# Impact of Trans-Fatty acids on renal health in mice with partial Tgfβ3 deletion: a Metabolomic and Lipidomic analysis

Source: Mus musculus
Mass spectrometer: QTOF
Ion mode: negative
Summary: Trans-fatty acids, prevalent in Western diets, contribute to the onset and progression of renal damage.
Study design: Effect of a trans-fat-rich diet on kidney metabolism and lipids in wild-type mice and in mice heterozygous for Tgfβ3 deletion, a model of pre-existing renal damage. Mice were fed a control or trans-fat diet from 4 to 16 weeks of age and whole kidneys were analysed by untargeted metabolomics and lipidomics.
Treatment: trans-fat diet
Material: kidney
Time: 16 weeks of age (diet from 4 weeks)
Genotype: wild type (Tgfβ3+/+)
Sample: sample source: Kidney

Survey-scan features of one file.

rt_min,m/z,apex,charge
19.12,1100.146,2.1e3,-
19.12,1112.171,1.8e3,-
19.12,1104.136,1.3e3,-
19.12,149.907,1.0e3,-
19.14,1098.187,1.3e3,1
19.14,779.542,1.1e3,-
19.16,765.623,1.3e3,-
19.19,363.928,1.3e3,-
19.19,97.946,9.8e2,-
19.19,307.969,9.5e2,-
19.21,1103.141,1.6e3,-
19.24,231.930,1.0e3,-
19.26,1113.169,1.3e3,-
19.26,1088.158,1.1e3,-
19.31,330.954,2.2e3,-
19.31,191.931,9.7e2,-
19.32,670.029,2.0e3,-
19.32,522.992,1.2e3,-
19.32,1086.160,1.0e3,-
19.34,1115.145,2.0e3,-
19.36,1127.168,1.8e3,-
19.36,181.926,1.8e3,-
19.36,913.662,1.1e3,-
19.37,521.992,2.6e3,-
19.37,1101.145,1.9e3,-
19.39,376.950,1.8e3,-
19.39,429.048,1.2e3,-
19.39,1092.114,1.1e3,1
19.41,597.010,1.1e3,-
19.42,449.971,2.1e3,-
19.42,166.995,1.1e3,-
19.42,275.905,9.4e2,-
19.46,1102.142,2.4e3,-
19.46,596.009,2.1e3,-
19.46,365.921,1.0e3,-
19.47,1117.140,1.5e3,-
19.47,672.026,1.4e3,1
19.47,93.035,1.2e3,-
19.49,282.010,1.0e3,-
19.49,342.845,9.5e2,-
19.51,371.958,1.0e3,-
19.52,671.029,1.2e3,-
19.52,518.037,1.1e3,-
19.52,524.986,9.3e2,-
19.54,207.920,9.5e2,-
19.57,218.884,1.3e3,-
19.57,322.888,1.0e3,-
19.57,118.980,1.0e3,-
19.57,305.864,9.4e2,-
19.59,1116.141,2.1e3,-
19.59,324.890,1.0e3,-
19.61,256.934,1.8e3,-
19.62,188.933,1.2e3,-
19.62,309.857,9.7e2,-
19.62,456.007,9.7e2,-
19.64,121.029,1.2e3,-
19.64,120.938,1.0e3,-
19.66,814.489,2.2e3,1
19.66,378.921,1.2e3,-
19.66,800.511,1.1e3,-
19.66,388.875,1.0e3,-
19.66,800.118,9.6e2,-
19.67,794.432,3.0e3,1
19.67,444.018,1.4e3,-
19.67,786.532,9.8e2,-
19.69,745.048,1.2e3,-
19.69,115.991,9.9e2,-
19.72,336.870,1.3e3,-
19.74,301.932,1.8e3,-
19.74,218.884,1.2e3,-
19.74,123.878,1.2e3,-
19.74,396.892,1.1e3,-
19.77,191.930,1.1e3,-
19.79,148.917,1.1e3,-
19.81,1124.170,2.9e3,1
19.81,1114.148,2.1e3,-
19.81,711.624,1.8e3,1
19.81,785.531,1.6e3,-
19.81,305.861,9.9e2,-
19.82,783.522,2.2e3,1
19.82,684.606,1.1e3,-
19.82,648.630,1.0e3,-
19.84,1128.167,1.2e3,-
19.84,1118.138,1.2e3,-
19.86,117.934,1.0e3,-
19.87,1126.168,2.5e3,-
19.87,336.874,9.8e2,-
19.89,202.931,1.4e3,-
19.91,927.677,3.1e3,1
19.92,995.663,1.2e3,-
19.92,208.984,9.6e2,-
19.94,460.001,2.3e3,-
19.94,110.980,1.2e3,-
19.94,953.107,1.0e3,-
19.96,1004.615,1.1e3,-
19.97,160.975,1.0e3,-
19.99,293.987,2.8e3,-
19.99,1005.619,1.2e3,1
19.99,393.172,1.1e3,-
20.01,1178.155,1.3e3,1
